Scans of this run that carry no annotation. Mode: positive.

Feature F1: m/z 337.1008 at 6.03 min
```
(220.895 1000)
(328.695 699)
(212.082 524)
(261.226 492)
(335.235 445)
(205.156 413)
(272.235 413)
(231.022 381)
(297.072 381)
(309.179 381)
(273.142 365)
(197.082 349)
(199.069 349)
(263.093 349)
(113.149 333)
(335.146 333)
(181.082 302)
(223.160 302)
(301.202 302)
(335.211 270)
(314.147 254)
(294.684 238)
```

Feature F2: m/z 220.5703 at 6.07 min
```
(215.022 1000)
(105.033 568)
(209.064 402)
(179.002 314)
(210.074 243)
(106.037 166)
(160.995 166)
(211.025 166)
(218.058 166)
(175.003 154)
(203.119 142)
(113.063 136)
(197.014 136)
(198.014 136)
(216.030 124)
(217.059 124)
(149.012 118)
(212.982 112)
(197.138 107)
```

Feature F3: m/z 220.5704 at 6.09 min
```
(105.034 1000)
(215.019 793)
(179.002 643)
(209.062 428)
(197.015 271)
(161.995 250)
(106.040 236)
(161.097 229)
(191.178 221)
(200.991 221)
(200.056 214)
(199.025 207)
(105.068 186)
(163.074 186)
(218.073 186)
(140.963 179)
(175.008 157)
(215.194 150)
(147.986 143)
(157.975 136)
(160.995 136)
(95.889 43)
```

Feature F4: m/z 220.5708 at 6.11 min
```
(215.023 1000)
(105.033 862)
(163.078 362)
(197.016 346)
(179.003 335)
(160.989 266)
(203.872 229)
(178.048 207)
(198.026 170)
(216.030 165)
(196.984 154)
(209.063 154)
(112.991 149)
(210.074 149)
(214.943 149)
(106.037 106)
(115.937 69)
(178.115 69)
```

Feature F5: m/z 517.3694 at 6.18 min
```
(517.370 1000)
(245.135 275)
(206.047 231)
(318.266 225)
(481.359 220)
(515.373 209)
(86.059 192)
(243.167 192)
(125.132 187)
(295.179 187)
(311.264 181)
(504.720 181)
(141.095 170)
(347.200 170)
(227.123 165)
(233.076 165)
(233.192 165)
(125.005 159)
(325.102 159)
(283.049 154)
(191.106 148)
(319.236 148)
```

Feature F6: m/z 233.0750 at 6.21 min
```
(233.078 1000)
(218.066 237)
(194.038 187)
(195.069 180)
(207.049 122)
```

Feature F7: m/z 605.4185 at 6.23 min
```
(605.423 1000)
(311.214 232)
(161.094 203)
(263.168 149)
(175.071 134)
(307.219 130)
(467.855 127)
(217.191 120)
(305.222 116)
(375.249 116)
(533.328 116)
(165.087 112)
(183.094 112)
(330.174 112)
(453.251 112)
(602.382 112)
(534.644 109)
(603.835 109)
(123.079 105)
(339.147 105)
(487.326 105)
(89.056 101)
```

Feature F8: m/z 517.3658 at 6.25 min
```
(517.370 1000)
(481.355 95)
(245.138 90)
(218.099 80)
(497.263 71)
(515.297 71)
(89.060 69)
(327.200 67)
(183.093 65)
(127.149 60)
(177.114 60)
(177.163 60)
(221.136 60)
(453.311 60)
(497.319 60)
(499.183 60)
(499.379 60)
(238.086 58)
(245.114 58)
(229.068 56)
(324.664 56)
(512.999 56)
```

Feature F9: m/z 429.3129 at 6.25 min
```
(309.278 1000)
(427.299 792)
(133.080 708)
(252.953 708)
(205.159 687)
(409.735 667)
(121.071 646)
(175.109 604)
(219.147 604)
(236.117 604)
(317.190 604)
(374.855 604)
(405.152 604)
(318.681 583)
(369.201 583)
(411.163 583)
(225.119 562)
(125.132 541)
(163.099 541)
(189.088 541)
(233.076 541)
(261.107 541)
```

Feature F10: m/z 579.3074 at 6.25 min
```
(577.307 1000)
(577.343 1000)
(99.045 857)
(560.783 857)
(181.085 810)
(549.307 810)
(428.257 786)
(536.985 786)
(267.161 762)
(336.296 762)
(454.206 762)
(239.126 715)
(302.171 715)
(393.211 715)
(556.293 715)
(576.318 715)
(131.089 691)
(196.085 691)
(233.067 691)
(301.142 691)
(535.427 691)
(378.066 667)
```

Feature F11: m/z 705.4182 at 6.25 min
```
(705.421 1000)
(702.938 300)
(703.448 162)
(411.166 126)
(422.253 124)
(662.372 121)
(372.676 118)
(256.127 115)
(372.173 112)
(177.112 109)
(89.058 103)
(217.123 103)
(179.074 100)
(394.196 100)
(121.099 97)
(213.116 97)
(689.719 94)
(703.030 94)
(309.127 91)
(399.269 91)
(702.982 91)
(191.139 88)
```

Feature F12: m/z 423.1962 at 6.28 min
```
(423.198 1000)
(341.265 531)
(407.334 385)
(342.273 322)
(343.267 280)
(260.133 266)
(211.141 259)
(251.192 252)
(273.238 252)
(416.161 238)
(421.268 231)
(123.077 210)
(331.191 210)
(85.030 196)
(314.204 182)
(408.329 175)
(326.241 168)
(314.073 161)
(263.235 154)
(385.248 154)
(416.238 154)
(279.229 147)
```

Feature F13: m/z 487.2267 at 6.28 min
```
(487.229 1000)
(407.341 214)
(446.814 169)
(318.163 157)
(299.199 141)
(217.185 129)
(239.129 129)
(449.328 129)
(351.189 125)
(151.093 113)
(451.202 113)
(484.275 113)
(213.023 105)
(225.134 105)
(142.932 101)
(229.198 101)
(301.270 101)
(387.193 97)
(391.149 97)
(463.828 97)
(178.104 93)
(187.146 93)
```

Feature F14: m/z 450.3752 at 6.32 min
```
(145.122 1000)
(146.126 323)
(289.243 170)
(433.353 164)
(231.262 114)
(89.063 111)
(434.361 111)
(149.141 103)
(245.066 97)
(250.111 97)
(405.325 97)
(435.358 97)
(129.894 95)
(349.211 95)
(275.164 92)
(323.179 92)
(145.189 89)
(221.160 89)
(95.086 86)
(373.808 86)
(266.132 84)
(277.103 84)
```

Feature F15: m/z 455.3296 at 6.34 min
```
(455.334 1000)
(239.215 70)
(273.106 65)
(101.062 63)
(331.731 61)
(396.686 58)
(165.017 56)
(203.124 56)
(127.068 53)
(149.043 53)
(175.132 51)
(259.202 51)
(300.173 51)
(211.132 50)
(432.959 46)
(235.129 45)
(323.241 45)
(364.205 45)
(365.087 45)
(259.141 43)
(337.275 43)
(435.154 43)
```

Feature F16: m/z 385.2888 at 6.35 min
```
(385.292 1000)
(383.272 145)
(115.081 87)
(218.093 87)
(190.954 85)
(228.161 78)
(217.194 72)
(101.068 67)
(369.178 67)
(175.121 60)
(223.115 60)
(325.209 58)
(137.051 56)
(248.230 56)
(357.155 56)
(359.266 54)
(287.141 51)
(208.964 49)
(383.214 49)
(154.928 47)
(199.063 47)
(381.885 45)
```

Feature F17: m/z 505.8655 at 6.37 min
```
(505.866 1000)
(429.318 602)
(504.291 301)
(203.136 242)
(291.718 226)
(503.335 210)
(503.263 204)
(408.339 188)
(309.235 183)
(353.042 183)
(368.887 183)
(277.229 177)
(471.263 177)
(259.090 172)
(467.337 172)
(469.272 172)
(237.069 167)
(454.252 167)
(201.086 161)
(138.051 156)
(301.093 156)
(473.388 156)
```

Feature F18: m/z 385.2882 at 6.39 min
```
(385.294 1000)
(111.119 158)
(87.041 118)
(95.091 114)
(242.166 114)
(383.284 114)
(245.184 110)
(239.055 107)
(155.104 103)
(231.210 103)
(273.248 103)
(190.130 99)
(311.225 99)
(183.104 96)
(263.082 92)
(295.167 92)
(93.069 88)
(182.124 88)
(199.134 88)
(232.186 85)
(283.321 85)
(294.087 85)
```

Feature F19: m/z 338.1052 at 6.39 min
```
(197.052 1000)
(117.051 917)
(268.153 889)
(256.832 861)
(250.123 833)
(259.068 833)
(319.087 833)
(167.181 806)
(336.183 722)
(315.221 694)
(336.259 694)
(173.114 639)
(291.158 583)
(158.998 555)
(304.186 555)
```

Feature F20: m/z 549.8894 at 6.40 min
```
(473.344 1000)
(547.339 734)
(548.341 570)
(528.981 544)
(169.120 443)
(265.106 443)
(471.001 443)
(171.061 430)
(275.158 430)
(541.189 430)
(307.163 405)
(316.003 405)
(513.803 405)
(299.002 392)
(107.090 380)
(151.110 380)
(223.107 380)
(468.392 380)
(503.187 380)
(209.117 367)
(260.194 367)
(433.665 367)
```

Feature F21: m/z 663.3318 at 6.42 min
```
(663.335 1000)
(544.393 232)
(543.387 202)
(661.387 109)
(239.089 99)
(661.435 97)
(263.167 82)
(661.023 77)
(203.088 71)
(451.105 67)
(319.221 64)
(365.140 64)
(480.352 64)
(531.255 64)
(309.127 62)
(331.173 62)
(271.270 60)
(341.262 60)
(595.670 60)
(213.110 58)
(365.259 58)
(661.227 58)
```

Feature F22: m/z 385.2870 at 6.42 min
```
(268.114 1000)
(274.161 895)
(383.288 895)
(210.967 842)
(351.159 816)
(111.043 790)
(303.137 763)
(241.122 710)
(162.990 658)
(369.161 605)
(222.224 553)
(295.164 553)
(383.144 553)
(315.147 500)
(307.194 474)
(348.295 448)
(366.276 395)
(99.082 342)
(304.185 342)
(331.141 158)
(371.785 158)
```

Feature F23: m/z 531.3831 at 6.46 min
```
(531.385 1000)
(529.349 152)
(342.688 99)
(403.238 96)
(189.119 89)
(362.664 89)
(381.170 89)
(529.531 89)
(265.097 86)
(338.113 84)
(432.284 81)
(265.145 76)
(345.169 76)
(204.133 74)
(435.271 71)
(217.194 69)
(221.138 69)
(252.228 69)
(332.857 69)
(460.488 69)
(201.086 66)
(490.315 66)
```

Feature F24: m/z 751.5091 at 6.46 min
```
(751.515 1000)
(749.497 256)
(749.448 216)
(631.438 204)
(437.263 120)
(230.088 111)
(600.409 111)
(99.078 102)
(125.098 102)
(411.191 99)
(211.074 96)
(407.269 96)
(482.781 96)
(668.457 96)
(609.332 93)
(705.583 93)
(749.368 93)
(436.270 89)
(525.305 89)
(261.081 86)
(510.296 86)
(709.423 86)
```

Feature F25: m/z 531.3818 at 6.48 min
```
(531.387 1000)
(529.373 95)
(193.085 60)
(169.190 58)
(290.168 54)
(364.216 51)
(451.319 51)
(373.214 49)
(528.274 49)
(236.184 48)
(393.325 48)
(435.228 48)
(528.238 48)
(445.277 46)
(294.247 45)
(528.833 43)
(269.256 42)
(282.978 42)
(318.151 42)
(359.198 40)
(469.298 40)
(528.979 40)
```

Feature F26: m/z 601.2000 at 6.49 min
```
(601.204 1000)
(479.172 205)
(365.228 196)
(461.650 136)
(233.072 126)
(411.259 117)
(308.080 107)
(241.110 104)
(511.664 104)
(328.965 101)
(524.026 101)
(599.359 101)
(287.211 98)
(331.673 98)
(509.041 95)
(303.150 91)
(381.094 91)
(197.132 88)
(301.675 88)
(381.053 88)
(418.112 88)
(541.363 88)
```

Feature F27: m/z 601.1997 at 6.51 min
```
(479.172 1000)
(381.097 708)
(233.078 538)
(382.098 368)
(473.342 359)
(239.147 321)
(437.126 321)
(298.846 311)
(443.323 311)
(406.207 283)
(517.312 283)
(517.751 283)
(115.073 274)
(177.112 274)
(227.128 274)
(283.260 274)
(381.050 274)
(388.342 274)
(508.310 274)
(228.132 264)
(288.219 264)
(355.194 264)
```

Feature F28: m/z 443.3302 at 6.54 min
```
(443.335 1000)
(441.322 178)
(89.063 91)
(318.191 68)
(289.166 64)
(427.339 64)
(425.328 55)
(435.297 55)
(113.128 48)
(160.160 47)
(132.069 46)
(441.383 44)
(407.288 42)
(121.068 40)
(261.075 40)
(133.087 39)
(321.122 39)
(149.070 37)
(191.172 37)
(197.188 37)
(205.136 37)
(278.281 37)
```

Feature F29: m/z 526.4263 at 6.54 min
```
(526.434 1000)
(509.407 532)
(229.216 442)
(510.406 346)
(523.317 289)
(191.106 282)
(494.824 244)
(494.279 237)
(152.152 231)
(117.094 224)
(111.104 218)
(338.179 218)
(206.104 212)
(282.112 212)
(179.073 205)
(261.194 205)
(267.159 199)
(339.194 199)
(134.088 192)
(223.098 192)
(244.165 192)
(273.225 192)
```

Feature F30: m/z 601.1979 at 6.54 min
```
(601.205 1000)
(283.136 324)
(582.120 324)
(271.129 316)
(303.176 316)
(338.110 307)
(381.136 307)
(267.156 290)
(271.165 290)
(279.163 290)
(319.219 272)
(413.193 263)
(514.232 263)
(567.273 263)
(123.042 246)
(218.078 246)
(233.075 246)
(380.172 246)
(381.264 246)
(475.194 246)
(351.175 237)
(417.711 237)
```

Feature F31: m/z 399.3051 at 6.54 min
```
(399.309 1000)
(397.287 178)
(125.096 144)
(289.102 109)
(231.069 103)
(233.070 103)
(127.111 94)
(109.096 91)
(318.092 91)
(176.069 88)
(240.115 88)
(267.179 88)
(306.158 88)
(177.114 84)
(391.768 84)
(161.096 81)
(357.212 81)
(377.250 81)
(397.315 81)
(114.088 78)
(234.139 78)
(191.181 75)
```

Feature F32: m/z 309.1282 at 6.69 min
```
(309.131 1000)
(83.051 70)
(307.201 65)
(291.167 54)
(221.061 48)
(175.124 45)
(268.851 45)
(289.169 45)
(115.098 43)
(237.229 43)
(218.128 41)
(290.882 41)
(305.844 41)
(105.031 37)
(217.076 28)
(185.135 26)
(277.869 24)
```

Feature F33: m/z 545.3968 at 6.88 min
```
(545.400 1000)
(543.369 121)
(241.248 91)
(107.071 86)
(463.183 83)
(209.044 80)
(305.171 78)
(356.703 78)
(422.284 75)
(285.028 72)
(261.093 67)
(275.166 64)
(329.200 64)
(339.277 64)
(457.125 64)
(199.156 62)
(283.178 62)
(350.181 62)
(358.281 62)
(370.310 62)
(401.040 62)
(414.942 62)
```

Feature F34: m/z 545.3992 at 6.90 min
```
(545.407 1000)
(239.111 271)
(543.312 271)
(133.087 265)
(174.077 228)
(297.179 216)
(420.287 204)
(516.796 204)
(543.358 204)
(483.378 191)
(193.146 179)
(209.115 179)
(270.212 179)
(435.288 173)
(249.038 167)
(384.303 167)
(249.192 161)
(345.240 154)
(499.825 148)
(497.321 142)
(241.252 136)
(97.104 130)
```

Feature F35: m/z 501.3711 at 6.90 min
```
(501.376 1000)
(95.064 130)
(453.299 110)
(179.068 102)
(324.155 102)
(321.083 96)
(195.122 90)
(89.063 88)
(386.258 85)
(177.120 82)
(209.149 82)
(115.081 79)
(190.119 79)
(180.997 76)
(261.098 76)
(319.198 76)
(240.159 73)
(273.058 73)
(439.111 73)
(459.387 68)
(499.357 68)
(483.408 65)
```

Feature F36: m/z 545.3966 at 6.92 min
```
(545.404 1000)
(543.413 259)
(543.329 241)
(185.104 235)
(156.888 217)
(197.228 193)
(195.181 181)
(435.264 181)
(310.162 175)
(537.574 175)
(525.375 169)
(127.140 163)
(174.996 163)
(432.286 151)
(488.238 151)
(234.094 145)
(223.170 139)
(311.264 133)
(431.239 133)
(243.181 126)
(367.185 126)
(309.177 120)
```

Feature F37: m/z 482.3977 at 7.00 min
```
(465.379 1000)
(482.404 693)
(466.378 409)
(133.084 301)
(431.300 267)
(284.176 244)
(468.382 227)
(89.060 222)
(480.317 199)
(270.172 182)
(195.119 165)
(177.111 159)
(164.984 148)
(421.365 148)
(224.065 142)
(245.072 136)
(326.285 136)
(255.127 131)
(318.845 131)
(377.331 131)
(182.996 125)
(184.889 125)
```

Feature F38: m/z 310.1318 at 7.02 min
```
(310.133 1000)
(268.182 174)
(159.116 164)
(246.174 164)
(293.183 135)
(155.899 126)
(199.002 121)
(308.228 121)
(231.177 116)
(270.886 111)
(277.233 111)
(174.087 106)
(181.080 106)
(197.247 106)
(260.840 106)
(151.071 101)
(275.263 101)
(291.193 101)
(218.867 97)
(181.874 92)
(277.860 92)
(306.350 92)
```

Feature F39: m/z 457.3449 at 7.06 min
```
(457.349 1000)
(233.155 181)
(315.216 148)
(383.273 139)
(295.109 120)
(365.320 116)
(215.176 93)
(277.000 93)
(452.396 93)
(454.958 93)
(455.336 88)
(271.053 83)
(371.244 83)
(283.176 79)
(439.344 79)
(440.350 69)
(422.781 65)
(452.011 51)
(110.118 28)
```

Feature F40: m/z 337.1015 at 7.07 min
```
(337.106 1000)
(292.324 154)
(298.141 133)
(166.975 120)
(302.811 116)
(278.241 91)
(299.053 91)
(335.281 91)
(98.975 87)
(291.191 87)
(248.937 83)
(311.305 75)
(334.068 66)
(335.248 66)
(321.200 62)
(167.091 54)
```

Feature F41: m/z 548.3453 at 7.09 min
```
(548.353 1000)
(545.403 556)
(177.114 324)
(345.262 245)
(85.096 238)
(546.363 238)
(135.114 225)
(139.073 212)
(546.398 212)
(372.226 205)
(281.139 192)
(337.213 192)
(542.301 185)
(203.184 179)
(296.863 179)
(333.246 179)
(117.085 172)
(334.192 172)
(83.081 166)
(321.157 166)
(482.751 166)
(95.058 159)
```

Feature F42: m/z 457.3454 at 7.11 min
```
(457.347 1000)
(215.177 273)
(333.083 253)
(162.992 234)
(248.055 234)
(159.118 221)
(193.124 214)
(103.036 208)
(236.240 195)
(376.295 195)
(453.337 188)
(329.183 175)
(439.205 175)
(89.054 169)
(311.253 169)
(442.803 169)
(177.114 162)
(183.077 162)
(233.064 156)
(421.198 149)
(300.125 130)
(455.337 130)
```

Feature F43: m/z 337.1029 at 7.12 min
```
(337.105 1000)
(335.259 73)
(227.029 63)
(319.223 63)
(316.144 61)
(318.124 61)
(133.098 56)
(293.285 56)
(205.082 54)
(321.247 52)
(312.199 49)
(335.187 49)
(277.170 45)
(294.183 45)
(223.032 42)
(227.134 40)
(335.147 38)
(334.782 31)
(232.864 26)
(311.116 26)
```

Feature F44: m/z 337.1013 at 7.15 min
```
(337.106 1000)
(335.224 216)
(310.898 191)
(319.300 191)
(311.175 179)
(267.150 154)
(318.760 148)
(292.191 142)
(235.081 136)
(304.311 117)
(317.215 111)
(301.133 105)
(313.047 99)
```

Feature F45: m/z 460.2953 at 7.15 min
```
(89.059 1000)
(457.821 767)
(458.348 561)
(221.137 534)
(85.101 507)
(207.115 507)
(166.088 479)
(351.198 479)
(177.112 466)
(311.186 466)
(338.238 425)
(188.095 411)
(333.191 397)
(443.469 397)
(329.302 370)
(377.216 370)
(134.090 356)
(194.099 356)
(257.154 356)
(286.854 342)
(457.174 342)
(457.362 342)
```

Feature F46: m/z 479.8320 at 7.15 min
```
(144.077 1000)
(178.112 972)
(471.811 972)
(457.272 943)
(479.837 943)
(167.042 914)
(221.140 886)
(85.101 858)
(262.225 858)
(362.217 858)
(365.233 829)
(89.059 800)
(296.983 800)
(283.173 771)
(333.182 771)
(133.080 743)
(218.102 743)
(468.269 743)
(204.999 715)
(182.977 686)
(281.931 686)
(296.181 686)
```

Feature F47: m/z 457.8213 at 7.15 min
```
(351.202 1000)
(449.314 816)
(189.050 662)
(449.819 662)
(308.224 591)
(133.089 549)
(450.300 521)
(362.224 493)
(368.219 493)
(266.168 450)
(327.747 450)
(89.059 422)
(444.292 422)
(97.100 408)
(141.150 408)
(217.109 394)
(234.071 394)
(303.141 394)
(377.223 394)
(439.194 394)
(97.071 380)
(307.169 380)
```

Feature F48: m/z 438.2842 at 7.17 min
```
(438.289 1000)
(340.219 184)
(180.108 175)
(177.111 167)
(179.196 158)
(111.117 141)
(95.085 137)
(133.087 137)
(239.095 137)
(156.076 124)
(185.046 120)
(331.163 120)
(189.124 115)
(223.130 111)
(247.225 111)
(164.103 107)
(89.059 103)
(216.036 103)
(299.211 98)
(361.244 98)
(125.132 94)
(126.138 94)
```

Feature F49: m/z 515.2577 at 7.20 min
```
(515.262 1000)
(177.109 88)
(299.125 72)
(183.098 68)
(261.110 68)
(436.368 63)
(125.134 54)
(142.940 54)
(347.255 54)
(463.377 54)
(239.145 52)
(335.938 50)
(121.114 49)
(249.125 49)
(275.177 49)
(395.276 49)
(435.304 49)
(435.403 49)
(210.999 47)
(371.228 47)
(381.287 47)
(455.323 47)
```

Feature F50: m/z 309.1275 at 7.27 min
```
(309.131 1000)
(205.116 58)
(218.871 58)
(153.089 51)
(201.860 49)
(290.115 49)
(109.110 47)
(161.131 47)
(222.886 45)
(307.153 45)
(288.895 43)
(279.239 41)
(217.029 35)
(147.112 33)
(293.213 31)
(155.107 29)
(183.141 29)
```

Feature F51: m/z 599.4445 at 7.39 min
```
(599.450 1000)
(233.076 86)
(597.292 66)
(87.041 61)
(483.363 57)
(549.372 57)
(383.308 54)
(499.236 52)
(367.012 50)
(437.230 50)
(295.229 48)
(160.949 47)
(372.234 45)
(575.856 45)
(277.090 43)
(596.263 43)
(172.023 41)
(253.026 41)
(425.151 41)
(515.139 38)
(295.177 36)
(329.320 36)
```

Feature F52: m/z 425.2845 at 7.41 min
```
(425.286 1000)
(217.039 83)
(385.159 72)
(387.221 70)
(223.098 67)
(423.285 61)
(239.126 59)
(403.183 59)
(423.224 59)
(156.018 48)
(243.050 48)
(347.330 43)
(351.182 43)
(358.199 40)
(408.849 40)
(418.986 37)
(383.897 32)
(157.120 29)
```

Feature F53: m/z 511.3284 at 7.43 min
```
(91.063 1000)
(111.125 972)
(460.331 945)
(97.101 861)
(508.823 806)
(308.879 778)
(435.346 778)
(435.380 778)
(454.322 750)
(407.272 722)
(508.353 722)
(508.544 722)
(322.058 694)
(300.198 667)
(436.282 667)
(397.116 611)
(455.320 611)
(493.418 611)
(332.026 583)
(125.130 555)
(289.163 555)
(343.323 555)
```

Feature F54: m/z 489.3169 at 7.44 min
```
(489.322 1000)
(133.085 342)
(356.077 291)
(177.099 282)
(468.826 282)
(144.073 265)
(245.078 256)
(437.224 248)
(469.360 248)
(487.324 248)
(107.077 239)
(225.960 231)
(239.108 231)
(211.225 222)
(223.095 222)
(384.303 222)
(373.219 214)
(486.535 214)
(339.268 205)
(391.142 205)
(481.248 205)
(177.117 197)
```

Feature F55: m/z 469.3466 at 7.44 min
```
(467.811 1000)
(467.307 900)
(469.349 523)
(283.267 300)
(313.220 246)
(157.018 223)
(221.136 215)
(255.847 215)
(111.071 208)
(363.895 208)
(195.136 192)
(88.049 177)
(250.971 177)
(326.184 177)
(335.172 177)
(435.097 161)
(216.265 154)
(360.726 154)
(467.249 146)
(467.541 146)
(283.183 138)
(413.764 131)
```

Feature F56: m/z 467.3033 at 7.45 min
```
(467.304 1000)
(133.082 939)
(333.192 610)
(351.193 439)
(464.218 427)
(271.126 402)
(89.060 390)
(464.802 378)
(133.098 366)
(166.091 366)
(170.093 366)
(217.080 366)
(177.120 354)
(223.160 354)
(465.309 354)
(299.325 342)
(437.347 342)
(131.073 317)
(165.076 293)
(178.115 293)
(327.044 293)
(329.176 293)
```

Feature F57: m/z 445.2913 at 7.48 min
```
(178.104 1000)
(89.056 917)
(347.319 917)
(111.117 889)
(435.321 889)
(443.327 833)
(111.064 778)
(442.447 778)
(365.278 722)
(357.804 667)
(361.971 639)
(399.234 584)
(265.158 556)
(315.006 556)
(438.218 556)
(195.175 528)
(284.844 528)
(289.156 528)
(403.239 528)
(419.720 528)
(299.005 500)
(317.311 500)
```

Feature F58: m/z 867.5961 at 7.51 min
```
(867.597 1000)
(724.063 149)
(863.577 149)
(818.659 107)
(864.598 107)
(343.307 103)
(467.032 103)
(737.343 100)
(205.139 96)
(702.607 96)
(117.087 92)
(181.082 92)
(508.305 92)
(635.368 92)
(412.978 84)
(537.377 84)
(770.511 84)
(344.847 80)
(599.355 80)
(612.704 80)
(852.122 80)
(864.329 80)
```

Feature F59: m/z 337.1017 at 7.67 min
```
(337.105 1000)
(283.140 234)
(190.905 145)
(315.144 145)
(115.109 124)
(189.006 124)
(300.864 117)
(248.168 103)
(254.860 103)
(288.851 69)
```

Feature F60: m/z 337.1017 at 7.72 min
```
(337.100 1000)
(318.208 237)
(190.899 212)
(335.226 161)
(317.175 102)
(185.903 51)
```

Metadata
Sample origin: Homo sapiens
Mass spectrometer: maXis
Study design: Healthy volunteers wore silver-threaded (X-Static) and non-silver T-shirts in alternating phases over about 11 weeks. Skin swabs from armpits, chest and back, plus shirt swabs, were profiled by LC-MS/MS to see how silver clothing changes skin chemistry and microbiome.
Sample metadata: clinical group: healthy; time: Week 4; method: reverse phase C18, positive ESI, Maxis Impact II; material: skin swab, lower back
Dataset: Lululemon clothes study
Tags: clothes, beauty
